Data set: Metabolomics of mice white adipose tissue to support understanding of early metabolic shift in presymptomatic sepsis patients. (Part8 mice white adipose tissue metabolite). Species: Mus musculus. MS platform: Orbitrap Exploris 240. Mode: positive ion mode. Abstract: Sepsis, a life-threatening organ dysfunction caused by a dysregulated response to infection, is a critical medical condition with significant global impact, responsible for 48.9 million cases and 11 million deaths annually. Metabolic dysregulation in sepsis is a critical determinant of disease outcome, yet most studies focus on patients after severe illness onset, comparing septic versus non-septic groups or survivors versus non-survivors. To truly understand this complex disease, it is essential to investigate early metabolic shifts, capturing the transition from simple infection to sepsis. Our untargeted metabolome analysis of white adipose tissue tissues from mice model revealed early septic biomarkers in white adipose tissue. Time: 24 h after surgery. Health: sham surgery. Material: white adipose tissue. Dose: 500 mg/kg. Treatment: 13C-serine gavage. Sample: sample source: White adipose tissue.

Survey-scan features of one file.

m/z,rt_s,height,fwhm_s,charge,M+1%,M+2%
155.070,806,5.2e4,4,-,-,-
202.144,806,6.3e4,6,-,-,-
196.126,806,6.0e4,13,-,-,-
143.107,806,5.9e4,20,-,-,-
566.570,806,5.2e4,3,-,-,-
556.442,806,5.0e4,4,-,-,-
300.290,807,6.4e4,12,-,-,-
335.279,807,5.9e4,5,-,-,-
513.416,807,5.0e4,7,-,-,-
229.143,808,7.9e4,18,-,-,-
512.416,808,7.4e4,34,-,-,-
601.374,808,7.0e4,15,-,-,-
185.154,808,7.0e4,33,-,-,-
587.868,808,5.9e4,3,-,-,-
75.100,808,5.8e4,5,-,-,-
142.086,808,5.7e4,7,-,-,-
129.048,808,5.6e4,3,-,-,-
106.086,808,5.3e4,4,-,-,-
79.956,808,5.0e4,6,-,-,-
481.890,808,6.2e4,9,-,-,-
760.463,808,6.0e4,9,-,-,-
453.398,809,6.7e4,7,-,-,-
245.051,809,6.3e4,5,-,-,-
397.271,809,4.9e4,8,-,-,-
193.159,810,6.9e4,15,-,-,-
152.969,810,5.8e4,9,-,-,-
155.047,810,5.6e4,7,-,-,-
199.133,810,7.0e4,33,-,-,-
568.442,811,1.2e5,15,-,-,-
361.222,811,5.9e4,5,-,-,-
184.133,811,5.8e4,12,-,-,-
309.241,812,7.0e4,5,-,-,-
365.303,812,6.9e4,32,-,-,-
268.227,812,6.6e4,16,-,-,-
114.055,812,5.2e4,14,-,-,-
691.350,812,5.0e4,3,-,-,-
427.391,812,1.8e5,7,-,-,-
511.327,812,7.8e4,5,-,-,-
270.279,812,6.5e4,13,-,-,-
308.280,812,5.8e4,9,-,-,-
320.921,812,5.5e4,9,-,-,-
522.597,812,5.5e4,5,-,-,-
653.407,813,6.0e4,11,-,-,-
469.295,814,7.0e4,15,-,-,-
701.408,814,6.9e4,6,-,-,-
153.127,814,6.8e4,13,-,-,-
148.977,814,6.5e4,20,-,-,-
97.101,814,7.0e4,9,-,-,-
141.001,814,6.8e4,9,-,-,-
573.358,814,6.3e4,5,-,-,-
244.227,814,6.3e4,14,-,-,-
343.296,814,6.1e4,7,-,-,-
554.411,814,6.0e4,7,-,-,-
508.458,814,6.0e4,7,-,-,-
144.102,814,5.5e4,8,-,-,-
303.289,815,1.3e5,14,-,-,-
291.195,815,8.4e4,47,-,-,-
471.796,815,7.5e4,24,-,-,-
253.946,815,6.5e4,6,-,-,-
361.222,815,5.9e4,3,-,-,-
703.214,816,9.7e4,13,-,-,-
331.889,816,8.2e4,107,-,-,-
543.842,816,7.9e4,23,-,-,-
704.212,816,7.2e4,7,-,-,-
88.022,816,6.9e4,7,-,-,-
73.969,816,6.6e4,18,-,-,-
184.144,816,5.6e4,10,-,-,-
700.428,816,5.6e4,4,-,-,-
67.054,816,7.0e4,12,-,-,-
551.345,816,6.3e4,3,-,-,-
154.123,816,6.3e4,34,-,-,-
595.371,816,5.6e4,4,-,-,-
448.350,816,5.2e4,3,-,-,-
524.415,817,1.2e5,13,-,-,-
804.490,817,8.4e4,28,-,-,-
127.112,817,7.8e4,81,-,-,-
719.703,817,7.6e4,44,-,-,-
218.211,817,6.4e4,5,-,-,-
125.107,817,5.7e4,5,-,-,-
684.204,817,5.7e4,7,-,-,-
239.201,817,5.5e4,7,-,-,-
702.214,818,1.3e5,11,-,-,-
694.496,818,9.2e4,33,-,-,-
434.852,818,8.2e4,15,-,-,-
564.359,818,8.0e4,24,-,-,-
319.284,818,7.3e4,13,-,-,-
700.262,818,6.0e4,5,-,-,-
193.159,818,5.9e4,4,-,-,-
608.385,818,5.9e4,10,-,-,-
181.987,818,7.3e4,42,-,-,-
135.969,818,6.2e4,26,-,-,-
716.552,819,8.9e4,7,-,-,-
624.236,819,8.3e4,45,-,-,-
287.269,819,7.4e4,59,-,-,-
579.362,819,7.2e4,5,-,-,-
300.290,819,6.5e4,14,-,-,-
99.080,820,8.7e4,26,-,-,-
491.309,820,8.2e4,16,-,-,-
97.101,820,7.8e4,4,-,-,-
233.175,820,7.4e4,22,-,-,-
200.165,820,5.1e4,5,-,-,-
631.392,820,9.4e4,3,-,-,-
619.527,820,8.6e4,23,-,-,-
279.232,820,7.5e4,14,-,-,-
237.185,820,7.4e4,13,-,-,-
415.211,820,6.6e4,18,-,-,-
244.227,820,6.6e4,18,-,-,-
119.086,820,5.8e4,8,-,-,-
152.107,820,5.1e4,6,-,-,-
158.962,821,8.2e4,33,-,-,-
347.125,821,6.1e4,5,-,-,-
269.211,822,9.0e4,128,-,-,-
518.812,822,7.5e4,3,-,-,-
595.371,822,6.6e4,5,-,-,-
207.159,822,6.3e4,7,-,-,-
469.799,822,5.4e4,7,-,-,-
653.406,822,6.2e4,6,-,-,-
556.442,822,6.2e4,6,-,-,-
332.290,822,6.2e4,3,-,-,-
513.417,822,5.5e4,10,-,-,-
366.373,823,2.4e5,31,-,-,-
672.526,823,1.4e5,7,1,46,-
701.409,823,7.2e4,8,-,-,-
152.969,823,6.9e4,9,-,-,-
129.091,823,5.8e4,6,-,-,-
267.268,823,5.8e4,5,-,-,-
177.112,823,5.2e4,5,-,-,-
127.075,824,8.0e4,49,-,-,-
270.279,824,7.8e4,9,-,-,-
480.390,824,7.5e4,13,-,-,-
199.126,824,7.3e4,30,-,-,-
175.036,824,6.3e4,11,-,-,-
196.126,824,6.2e4,21,-,-,-
245.051,824,6.2e4,4,-,-,-
587.869,824,6.1e4,7,-,-,-
192.008,824,5.9e4,15,-,-,-
716.437,824,8.0e4,11,-,-,-
612.468,824,7.3e4,4,-,-,-
106.086,824,6.7e4,15,-,-,-
549.507,825,8.5e4,43,-,-,-
388.355,825,7.2e4,19,-,-,-
185.154,825,7.0e4,13,-,-,-
225.185,825,6.0e4,9,-,-,-
163.112,825,5.5e4,7,-,-,-
237.148,825,5.4e4,7,-,-,-
499.765,825,5.4e4,11,-,-,-
477.301,825,8.5e4,28,-,-,-
503.799,825,7.9e4,68,-,-,-
379.282,825,7.6e4,8,-,-,-
448.350,825,5.5e4,4,-,-,-
121.954,825,5.4e4,5,-,-,-
628.499,826,1.8e5,7,1,38,-
367.376,826,7.9e4,20,-,-,-
88.022,826,6.4e4,4,-,-,-
129.048,826,6.0e4,5,-,-,-
555.354,826,5.2e4,7,-,-,-
394.831,826,4.9e4,6,-,-,-
521.829,827,7.3e4,5,-,-,-
184.133,827,6.8e4,5,-,-,-
514.789,827,5.7e4,6,-,-,-
380.301,827,7.0e4,4,-,-,-
434.852,827,6.7e4,9,-,-,-
350.326,827,6.6e4,5,-,-,-
369.384,827,5.8e4,3,-,-,-
133.959,827,5.3e4,5,-,-,-
565.855,828,8.6e4,26,-,-,-
571.430,828,6.1e4,3,-,-,-
141.001,828,5.9e4,9,-,-,-
154.123,828,5.7e4,5,-,-,-
281.246,829,1.2e5,16,-,-,-
315.134,829,7.8e4,138,-,-,-
265.252,829,7.1e4,5,-,-,-
131.070,829,7.8e4,34,-,-,-
193.159,829,6.8e4,9,-,-,-
481.891,829,6.8e4,12,-,-,-
422.311,829,6.4e4,18,-,-,-
67.054,829,5.7e4,3,-,-,-
347.125,829,5.3e4,4,-,-,-
436.363,829,5.1e4,3,-,-,-
584.473,830,2.6e5,7,1,32,-
464.431,830,7.4e4,12,-,-,-
156.102,830,7.3e4,9,-,-,-
313.310,830,7.0e4,7,-,-,-
340.394,831,1.2e5,26,-,-,-
469.329,831,6.9e4,24,-,-,-
568.442,831,5.7e4,5,-,-,-
671.236,831,6.9e4,7,-,-,-
288.290,831,5.4e4,7,-,-,-
518.812,832,6.0e4,10,-,-,-
716.436,832,5.9e4,4,-,-,-
85.101,832,5.8e4,4,-,-,-
246.178,833,6.3e4,19,-,-,-
150.112,833,5.7e4,4,-,-,-
153.127,833,6.7e4,20,-,-,-
73.969,833,5.9e4,14,-,-,-
233.175,834,8.4e4,28,-,-,-
300.290,834,7.3e4,18,-,-,-
200.164,834,6.1e4,10,-,-,-
719.703,834,6.1e4,18,-,-,-
148.977,834,5.1e4,10,-,-,-
144.102,834,4.9e4,5,-,-,-
540.447,835,2.7e5,7,1,34,-
245.051,835,7.6e4,7,-,-,-
489.314,835,6.1e4,7,-,-,-
350.326,835,5.6e4,7,-,-,-
528.768,835,1.0e5,10,-,-,-
470.811,835,6.7e4,8,-,-,-
207.159,835,6.2e4,14,-,-,-
121.954,835,5.6e4,9,-,-,-
193.159,835,5.5e4,5,-,-,-
88.039,835,5.4e4,6,-,-,-
148.097,836,7.9e4,47,-,-,-
402.358,836,6.5e4,12,-,-,-
221.154,836,6.0e4,8,-,-,-
202.144,836,5.8e4,7,-,-,-
308.295,837,1.0e5,6,-,-,-
150.112,837,6.8e4,8,-,-,-
394.352,837,6.7e4,34,-,-,-
701.409,837,6.5e4,6,-,-,-
304.905,837,5.3e4,5,-,-,-
655.262,837,1.7e5,42,-,-,-
612.468,837,9.0e4,6,-,-,-
135.102,837,8.3e4,14,-,-,-
113.096,837,7.7e4,123,-,-,-
253.143,837,7.2e4,73,-,-,-
97.101,837,7.0e4,26,-,-,-
524.416,837,6.7e4,5,-,-,-
135.969,837,6.2e4,3,-,-,-
376.819,837,5.7e4,12,-,-,-
111.055,837,5.4e4,7,-,-,-
336.326,837,5.3e4,3,-,-,-
521.773,838,8.7e4,38,-,-,-
159.946,839,6.0e4,7,-,-,-
549.507,839,8.1e4,29,-,-,-
230.183,839,7.4e4,28,-,-,-
88.022,839,7.3e4,43,-,-,-
143.107,839,6.5e4,16,-,-,-
522.753,839,5.4e4,12,-,-,-
119.086,839,5.3e4,12,-,-,-
496.421,840,3.0e5,8,1,25,-
551.345,840,8.6e4,13,-,-,-
691.350,840,6.7e4,5,-,-,-
308.280,840,6.6e4,9,-,-,-
330.009,840,6.5e4,7,-,-,-
299.162,840,5.7e4,7,-,-,-
654.259,841,5.4e5,53,-,-,-
632.277,841,2.5e5,49,1,39,-
631.393,841,1.0e5,28,-,-,-
359.243,841,7.7e4,66,-,-,-
671.236,841,7.4e4,7,-,-,-
297.242,841,7.2e4,9,-,-,-
237.148,841,6.9e4,6,-,-,-
608.386,841,6.5e4,6,-,-,-
431.777,841,7.7e4,61,-,-,-
268.227,841,6.7e4,9,-,-,-
518.812,841,6.5e4,17,-,-,-
649.303,842,3.0e5,49,-,-,-
467.301,842,7.5e4,19,-,-,-
291.195,842,7.5e4,13,-,-,-
168.102,842,7.1e4,9,-,-,-
422.804,842,6.5e4,7,-,-,-
337.932,842,6.3e4,42,-,-,-
142.086,842,5.4e4,4,-,-,-
96.044,842,5.3e4,7,-,-,-
452.395,843,3.0e5,8,1,27,-
361.222,843,6.8e4,16,-,-,-
313.310,843,6.4e4,21,-,-,-
218.211,843,5.8e4,10,-,-,-
420.405,843,8.0e4,14,-,-,-
521.829,843,7.6e4,29,-,-,-
320.316,843,7.4e4,5,-,-,-
187.096,843,7.2e4,16,-,-,-
595.371,843,6.7e4,7,-,-,-
229.143,843,6.1e4,30,-,-,-
309.227,843,5.8e4,12,-,-,-
104.071,843,5.1e4,13,-,-,-
391.342,844,9.9e4,5,-,-,-
568.442,844,8.1e4,8,-,-,-
246.178,844,6.5e4,14,-,-,-
700.260,844,5.5e4,7,-,-,-
303.289,845,2.6e5,7,-,-,-
114.066,845,5.4e4,4,-,-,-
156.102,845,5.1e4,9,-,-,-
200.164,845,5.0e4,9,-,-,-
103.075,845,6.9e4,51,-,-,-
106.086,845,6.2e4,12,-,-,-
241.180,845,5.6e4,5,-,-,-
609.882,845,5.3e4,5,-,-,-
408.368,846,2.3e5,7,-,-,-
85.101,846,6.4e4,15,-,-,-
207.174,846,6.0e4,23,-,-,-
237.221,846,5.9e4,31,-,-,-
347.316,847,1.4e5,8,-,-,-
650.307,847,9.5e4,49,-,-,-
470.812,847,7.1e4,7,-,-,-
184.133,847,6.5e4,14,-,-,-
810.600,847,6.1e4,14,-,-,-
514.790,847,5.9e4,8,-,-,-
311.295,847,4.8e4,11,-,-,-
518.369,847,1.1e5,10,-,-,-
125.032,847,8.3e4,18,-,-,-
481.817,847,8.2e4,84,-,-,-
245.051,847,6.4e4,6,-,-,-
668.685,847,5.0e4,12,-,-,-
364.342,848,1.9e5,6,-,-,-
199.133,848,7.7e4,68,-,-,-
121.954,848,6.2e4,13,-,-,-
513.416,848,6.0e4,7,-,-,-
155.070,848,5.2e4,6,-,-,-
197.117,848,7.5e4,76,-,-,-
471.796,848,5.6e4,3,-,-,-
297.279,849,1.9e5,8,-,-,-
253.946,849,6.3e4,7,-,-,-
175.036,849,6.1e4,5,-,-,-
148.977,849,5.9e4,11,-,-,-
158.118,849,5.8e4,7,-,-,-
257.248,849,5.8e4,5,-,-,-
376.820,849,5.6e4,7,-,-,-
556.442,849,5.6e4,9,-,-,-
198.149,849,5.5e4,9,-,-,-
213.112,849,5.1e4,5,-,-,-
549.455,850,7.6e4,12,-,-,-
422.311,850,7.6e4,10,-,-,-
573.359,850,8.7e4,18,-,-,-
337.272,850,8.7e4,61,-,-,-
207.159,850,6.4e4,3,-,-,-
804.489,850,5.2e4,6,-,-,-
670.233,851,2.3e5,45,1,35,-
148.097,851,7.3e4,23,-,-,-
285.206,851,5.8e4,5,-,-,-
608.386,852,6.8e4,3,-,-,-
158.962,852,6.7e4,11,-,-,-
319.284,852,6.4e4,20,-,-,-
70.073,852,6.1e4,5,-,-,-
268.227,852,5.9e4,9,-,-,-
744.453,852,9.4e4,22,-,-,-
554.410,852,9.1e4,26,-,-,-
524.416,852,8.0e4,7,-,-,-
701.410,852,6.4e4,8,-,-,-
150.112,852,6.1e4,10,-,-,-
155.047,852,5.6e4,9,-,-,-
180.102,852,5.5e4,13,-,-,-
89.964,853,8.3e4,30,-,-,-
454.767,853,6.0e4,9,-,-,-
225.111,853,5.7e4,7,-,-,-
491.309,854,9.6e4,41,-,-,-
244.227,854,7.4e4,31,-,-,-
394.352,854,7.0e4,10,-,-,-
304.942,854,5.3e4,5,-,-,-
241.143,854,5.1e4,7,-,-,-
134.996,854,5.0e4,6,-,-,-
513.416,854,5.8e4,3,-,-,-
106.086,855,6.6e4,8,-,-,-
719.704,856,7.4e4,5,-,-,-
185.154,856,7.0e4,32,-,-,-
511.328,856,6.3e4,9,-,-,-
326.147,856,6.2e4,10,-,-,-
156.102,856,5.7e4,7,-,-,-
507.793,856,9.6e4,117,-,-,-
183.174,856,8.7e4,101,-,-,-
595.372,856,7.3e4,10,-,-,-
129.048,856,6.8e4,16,-,-,-
565.855,857,1.2e5,33,-,-,-
213.185,857,8.7e4,57,-,-,-
152.969,857,8.1e4,41,-,-,-
84.044,857,7.9e4,53,-,-,-
300.290,857,7.1e4,20,-,-,-
471.795,857,5.9e4,7,-,-,-
653.407,858,7.0e4,24,-,-,-
297.242,858,6.8e4,15,-,-,-
593.442,858,6.4e4,7,-,-,-
93.070,858,5.6e4,7,-,-,-
614.484,858,5.3e4,7,-,-,-
199.126,858,6.9e4,22,-,-,-
257.247,858,6.2e4,17,-,-,-
154.123,859,7.7e4,22,-,-,-
97.101,859,7.3e4,19,-,-,-
143.107,859,7.1e4,15,-,-,-
285.206,859,6.8e4,16,-,-,-
135.969,859,5.6e4,6,-,-,-
87.077,860,2.3e5,6,-,-,-
434.852,860,7.1e4,18,-,-,-
332.289,860,5.9e4,13,-,-,-
218.212,860,5.8e4,5,-,-,-
230.183,860,7.2e4,12,-,-,-
481.890,860,6.9e4,5,-,-,-
570.458,860,6.6e4,18,-,-,-
303.289,860,5.6e4,4,-,-,-
691.350,861,6.5e4,17,-,-,-
288.290,862,6.6e4,11,-,-,-
551.346,862,6.2e4,7,-,-,-
191.143,862,5.7e4,3,-,-,-
579.863,862,5.7e4,5,-,-,-
422.311,862,6.2e4,16,-,-,-
555.353,862,6.2e4,9,-,-,-
269.174,862,5.1e4,7,-,-,-
457.329,863,8.5e4,8,-,-,-
348.311,863,7.6e4,3,-,-,-
177.956,863,7.3e4,22,-,-,-
633.280,863,7.1e4,7,-,-,-
